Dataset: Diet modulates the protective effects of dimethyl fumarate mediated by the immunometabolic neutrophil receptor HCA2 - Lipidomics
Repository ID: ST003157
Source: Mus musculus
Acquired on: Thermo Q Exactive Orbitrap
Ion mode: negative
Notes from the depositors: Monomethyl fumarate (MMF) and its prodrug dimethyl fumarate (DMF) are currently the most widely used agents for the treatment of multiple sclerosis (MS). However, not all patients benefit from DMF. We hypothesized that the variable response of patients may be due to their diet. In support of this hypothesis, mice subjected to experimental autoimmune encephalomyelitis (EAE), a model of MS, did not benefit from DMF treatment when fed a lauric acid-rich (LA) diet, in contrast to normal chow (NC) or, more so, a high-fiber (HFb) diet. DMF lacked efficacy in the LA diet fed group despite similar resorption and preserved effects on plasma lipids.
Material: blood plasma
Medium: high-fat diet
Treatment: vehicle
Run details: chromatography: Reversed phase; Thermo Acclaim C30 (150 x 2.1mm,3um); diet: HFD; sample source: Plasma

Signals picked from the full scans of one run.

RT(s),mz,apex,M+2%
778,1702.2265,1.7e5,-
778,899.6874,1.6e5,-
778,1838.1974,1.3e5,-
778,886.5994,1.3e5,-
778,1030.5551,1.3e5,-
778,2702.7962,1.2e5,-
778,872.6496,1.2e5,-
778,1906.1828,9.4e4,97
778,840.5743,9.4e4,-
778,1701.2185,9.3e4,-
778,1039.6514,8.1e4,-
778,1769.2020,8.0e4,-
778,1773.1747,7.9e4,-
778,1796.2187,7.8e4,-
778,1080.7831,7.0e4,-
781,1847.2284,4.6e5,73
781,1892.1612,4.2e5,53
781,1915.2170,3.2e5,52
781,1960.1473,2.6e5,50
781,958.5574,2.5e5,46
781,1734.3119,2.4e5,-
781,982.6003,2.1e5,-
781,1983.2055,1.9e5,77
781,1802.3046,1.5e5,-
781,2028.1327,1.4e5,73
781,2772.7888,1.2e5,-
781,2051.1888,1.2e5,67
781,981.6059,1.2e5,-
781,1815.1454,1.0e5,-
781,940.6338,9.8e4,-
781,1080.5992,9.3e4,-
781,1882.1295,7.2e4,-
784,572.4325,6.9e5,-
784,1127.6096,4.3e5,23
784,1195.6002,2.5e5,24
784,1050.5867,2.0e5,-
784,1026.5436,1.9e5,-
784,1118.5751,1.7e5,-
784,985.5740,1.4e5,-
784,1053.5592,1.3e5,-
784,1098.5418,1.0e5,-
784,1028.5459,1.0e5,-
784,1049.5931,9.2e4,-
784,1005.6542,9.0e4,-
784,1047.5274,6.7e4,-
784,1117.5803,5.8e4,-
784,1008.6231,5.4e4,-
787,1172.5457,6.0e5,21
787,1240.5319,3.7e5,22
787,1308.5207,2.4e5,18
787,1263.5849,1.8e5,-
787,1094.5282,1.4e5,-
787,976.6292,1.3e5,-
787,1376.5073,1.3e5,-
787,1186.5627,1.3e5,-
787,982.6914,1.0e5,-
787,1162.5153,9.1e4,-
787,1121.5462,9.1e4,-
787,1254.5514,8.8e4,-
787,786.6020,8.1e4,-
787,1166.5279,7.8e4,-
787,1331.5739,7.6e4,-
787,2096.1143,7.4e4,-
787,1230.5038,7.0e4,-
787,1148.5835,6.7e4,-
787,1076.6074,6.1e4,-
787,1034.5586,5.4e4,-
787,1096.5301,5.3e4,-
787,1445.5020,4.7e4,-
790,826.6448,7.2e5,-
790,1211.8030,3.9e5,29
790,780.6384,3.5e5,-
790,1165.7958,2.4e5,-
790,718.5414,1.5e5,-
790,1617.8698,8.8e4,-
790,1647.2383,8.3e4,-
790,966.5712,6.5e4,-
790,1390.5321,4.0e4,-
793,860.5837,4.4e5,-
793,1548.8789,2.2e5,48
793,760.5665,1.4e5,-
793,709.5546,1.2e5,-
793,1753.2296,8.1e4,-
793,1821.2174,7.9e4,-
793,1715.2256,7.6e4,-
793,928.5710,7.6e4,-
793,899.5862,4.7e4,-
796,844.5504,8.1e5,16
796,950.6139,4.3e5,25
796,912.5387,4.1e5,-
796,864.5371,3.7e5,-
796,980.5259,2.8e5,-
796,932.5256,2.7e5,-
796,1018.6025,2.6e5,-
796,1048.5140,1.7e5,-
796,1000.5124,1.6e5,-
796,1086.5897,1.6e5,-
796,822.6098,1.3e5,-
796,819.6194,1.1e5,-
796,934.6174,1.0e5,-
796,1068.5004,1.0e5,-
796,1154.5777,1.0e5,-
796,911.6547,8.5e4,-
796,843.6651,8.0e4,-
796,1222.5626,7.7e4,-
796,887.6048,7.7e4,-
796,1023.5818,7.0e4,-
796,792.6006,6.5e4,-
796,955.5918,5.5e4,-
796,1070.5928,5.4e4,-
796,1889.2062,5.3e4,-
796,852.5784,5.0e4,-
796,1252.4756,4.8e4,-
800,1033.6104,5.4e5,16
800,767.4454,3.7e5,-
800,1101.5979,3.3e5,17
800,1169.5858,2.2e5,-
800,1237.5723,1.5e5,-
800,1116.5007,1.0e5,-
800,979.6427,8.6e4,-
800,1373.5469,6.8e4,-
800,1184.4902,6.3e4,-
800,1091.5680,5.6e4,-
800,1111.5551,4.4e4,-
800,1458.5208,3.5e4,-
803,812.5465,6.5e5,11
803,880.5343,3.1e5,16
803,948.5218,2.6e5,-
803,1016.5092,1.6e5,-
803,1305.5617,1.0e5,-
803,1152.4852,7.7e4,-
803,881.6820,5.9e4,-
803,1220.4701,5.8e4,-
803,1047.6276,5.6e4,-
803,1183.6039,5.2e4,-
803,1441.5350,5.0e4,-
803,1290.5500,4.6e4,-
803,635.5067,4.4e4,-
803,1288.4558,3.4e4,-
806,824.6209,1.2e5,-
806,1084.4961,1.0e5,-
806,688.5920,7.8e4,-
806,1020.6162,5.6e4,-
806,642.5856,5.5e4,-
808,1468.8943,5.9e5,39
808,838.6005,5.2e5,-
808,1456.8940,3.1e5,36
808,722.5167,2.6e5,-
808,940.6843,1.6e5,-
808,790.5775,1.2e5,-
808,934.6610,1.1e5,-
808,906.5878,1.1e5,-
808,974.5765,7.9e4,-
808,1100.8395,7.0e4,-
808,1008.6730,5.9e4,-
808,1524.8800,5.4e4,-
808,1042.5657,5.1e4,-
808,1110.5518,4.3e4,-
811,842.6325,7.3e5,33
811,869.6511,5.5e5,12
811,920.6489,5.2e5,17
811,868.6480,3.6e5,-
811,1494.9100,2.3e5,31
811,896.6875,2.1e5,-
811,1381.8623,1.9e5,37
811,988.6361,1.3e5,-
811,1449.8498,9.9e4,40
811,866.6759,5.5e4,-
811,936.6367,4.9e4,-
811,1004.6228,4.6e4,-
811,1562.8964,4.0e4,-
811,1056.6251,3.9e4,-
811,962.6559,3.7e4,-
813,786.5695,1.8e5,-
813,894.6648,1.5e5,-
813,529.4646,1.3e5,-
813,918.6627,7.1e4,-
813,916.6501,6.9e4,-
813,612.5599,6.5e4,-
813,748.5320,5.7e4,-
813,966.7001,4.3e4,-
815,525.4332,5.1e4,-
815,1102.5463,3.7e4,-
818,764.5634,2.7e5,17
818,1470.5137,7.7e4,-
818,1034.7394,7.6e4,-
818,848.5991,7.6e4,-
818,984.5722,7.0e4,-
818,1538.4993,6.5e4,-
818,916.5867,6.2e4,-
818,1280.5673,5.5e4,-
818,832.5514,5.2e4,-
818,941.6302,3.9e4,-
820,994.6028,7.7e5,18
820,862.6005,5.6e5,-
820,1062.5905,5.5e5,19
820,798.6055,5.1e5,12
820,609.5600,4.8e5,-
820,1130.5775,4.3e5,19
820,1198.5655,3.1e5,22
820,1266.5514,2.2e5,23
820,1334.5393,1.6e5,25
820,930.5882,1.2e5,-
820,1402.5257,1.2e5,26
820,626.5503,1.1e5,-
820,599.5310,9.2e4,-
820,1052.5626,7.4e4,-
820,872.6418,7.2e4,-
820,1120.5474,7.0e4,-
820,1188.5340,6.1e4,-
820,998.5777,5.9e4,-
820,1256.5198,5.5e4,61
820,1144.5926,5.4e4,-
820,1079.5802,5.3e4,-
820,1324.5090,4.9e4,-
820,1212.5819,4.7e4,-
820,875.6204,4.6e4,-
820,986.5742,4.5e4,-
820,1147.5659,4.4e4,-
820,1606.4915,4.3e4,-
820,1134.5533,4.2e4,-
820,1215.5547,4.2e4,-
820,1348.5572,4.2e4,-
820,1011.5916,4.1e4,-
820,1392.4932,3.9e4,53
820,902.6533,3.8e4,-
820,1077.6067,3.8e4,-
820,1416.5455,3.7e4,-
823,563.5541,2.2e5,-
823,1050.5311,1.8e5,-
823,794.5747,1.5e5,18
823,805.6484,6.1e4,-
823,1187.5094,5.8e4,-
823,888.6278,5.7e4,-
823,854.6325,5.4e4,-
823,1066.5653,5.0e4,-
823,1283.5391,4.0e4,-
823,1009.6204,3.6e4,-
823,863.5598,3.6e4,-
823,1270.5313,3.5e4,-
825,875.6897,3.9e5,16
825,914.5548,3.1e5,-
825,896.6416,1.1e5,-
825,1355.8453,9.0e4,-
825,943.6770,7.4e4,-
825,1011.6651,4.9e4,-
825,1079.6497,4.3e4,-
825,836.5407,4.0e4,-
825,815.6677,3.5e4,-
828,1047.6272,3.1e5,17
828,890.6322,2.9e5,35
828,904.5722,2.8e5,-
828,816.6169,2.7e5,30
828,894.6280,1.6e5,-
828,1183.6020,1.4e5,26
828,972.5603,1.3e5,-
828,1646.9783,1.2e5,51
828,1040.5484,1.2e5,-
828,1251.5885,1.1e5,-
828,1108.5356,6.5e4,-
828,682.6014,6.3e4,-
828,802.4891,5.7e4,-
828,958.6206,5.2e4,-
828,1176.5238,3.7e4,-
830,911.6518,7.9e5,16
830,783.6414,5.6e5,12
830,666.5122,5.4e5,-
830,979.6393,4.4e5,16
830,754.5788,2.5e5,17
830,1115.6143,2.3e5,21
830,1469.3969,2.2e5,-
830,870.6725,1.8e5,-
830,1503.3890,1.7e5,-
830,1503.8903,1.5e5,-
830,1510.9018,1.1e5,46
830,926.9181,1.1e5,-
830,636.5964,1.0e5,-
830,1570.8764,9.9e4,-
830,762.5684,9.6e4,-
830,1605.3691,9.5e4,-
830,892.9238,9.5e4,-
830,960.9117,9.3e4,-
830,1074.8221,8.5e4,-
830,1808.8313,7.9e4,61
830,1387.8726,7.8e4,-
830,1319.5772,7.2e4,-
830,1639.3629,6.8e4,-
830,1618.8876,6.8e4,-
830,1673.3572,6.7e4,-
830,994.9057,6.7e4,-
830,908.5864,5.7e4,-
830,2283.5102,5.5e4,-
830,1061.6410,5.4e4,-
830,1594.8353,5.0e4,85
830,1028.8999,4.5e4,-
830,822.5669,4.5e4,-
830,367.2254,4.3e4,-
830,1707.8513,4.0e4,-
830,1621.8626,4.0e4,-
830,859.4319,3.9e4,-
830,367.4759,3.7e4,-
830,2268.5378,3.7e4,-
833,610.5806,5.0e5,10
833,1672.8569,3.6e5,51
833,656.5865,3.5e5,10
833,1008.7250,3.4e5,24
833,878.6531,2.9e5,44
833,956.6701,2.9e5,-
833,1537.3822,1.8e5,-
833,962.7193,1.7e5,19
833,905.6728,1.6e5,-
833,1740.8451,1.4e5,52
833,932.7085,1.4e5,-
833,925.6670,1.1e5,-
833,1076.7127,1.1e5,-
833,1550.8957,9.5e4,-
833,646.5574,8.8e4,-
833,673.5764,8.0e4,-
833,1136.8599,5.6e4,-
833,1686.8771,5.4e4,-
833,736.5685,5.0e4,-
833,700.6137,4.8e4,-
833,1469.0483,4.2e4,-
833,1662.8290,4.1e4,70
833,1197.6184,3.9e4,-
833,1144.6975,3.5e4,-
833,1527.8528,3.4e4,-
835,857.6793,3.3e5,11
835,1452.8999,1.5e5,-
835,1024.6589,8.6e4,-
835,698.5163,7.1e4,-
835,1129.6304,5.3e4,-
835,1876.8224,4.0e4,-
835,1455.5548,3.8e4,-
835,750.5480,3.4e4,-
837,1219.8100,6.8e4,-
837,714.6078,5.4e4,-
837,578.5543,4.0e4,-
837,695.5507,3.5e4,-
837,1435.8392,3.4e4,-
839,624.5602,4.9e4,-
839,668.6049,3.9e4,-
841,846.5676,5.5e5,15
841,849.6748,4.5e5,14
841,828.5972,3.4e5,-
841,820.6125,2.7e5,20
841,982.5440,2.6e5,14
841,788.5850,2.2e5,-
841,1050.5315,1.9e5,19
841,1118.5187,1.2e5,-
841,1186.5068,8.5e4,-
841,896.5852,7.7e4,-
841,985.6499,6.0e4,-
841,789.6509,5.8e4,-
841,1568.9076,5.1e4,-
841,916.5613,4.8e4,-
841,1322.4746,4.3e4,-
841,1053.6383,3.9e4,-
841,856.5723,3.6e4,-
841,964.5723,3.5e4,-
841,1121.6247,3.4e4,-
843,1500.9209,3.9e5,38
843,864.6165,2.0e5,-
843,873.6767,1.2e5,-
843,918.6644,1.2e5,-
843,936.6359,1.1e5,-
843,917.6614,9.7e4,-
843,771.5778,9.3e4,-
843,1254.4914,7.1e4,-
843,740.5643,6.0e4,-
843,735.5041,5.5e4,-
843,888.6006,3.7e4,-
845,862.6679,7.2e5,17
845,868.6482,6.6e5,15
845,766.5795,3.0e5,13
845,930.6559,2.4e5,15
845,852.6371,2.2e5,42
845,1265.8154,8.2e4,43
845,834.5681,7.4e4,-
845,808.6255,5.5e4,-
845,1140.5992,4.7e4,-
845,902.5560,4.2e4,-
848,757.6260,2.5e5,12
848,1021.6127,1.7e5,15
848,1157.5881,9.4e4,-
848,662.6126,8.5e4,-
848,1225.5757,8.3e4,-
848,998.6438,7.7e4,-
848,1005.6236,4.2e4,-
850,885.6386,3.8e5,14
850,953.6248,2.3e5,16
850,1089.6005,1.3e5,20
850,708.6187,6.6e4,-
850,1293.5633,5.4e4,-
850,1178.7848,4.4e4,-
850,1361.5524,4.3e4,-
853,870.5678,5.0e5,17
853,938.5559,2.8e5,20
853,812.5854,2.8e5,-
853,1006.5430,2.2e5,22
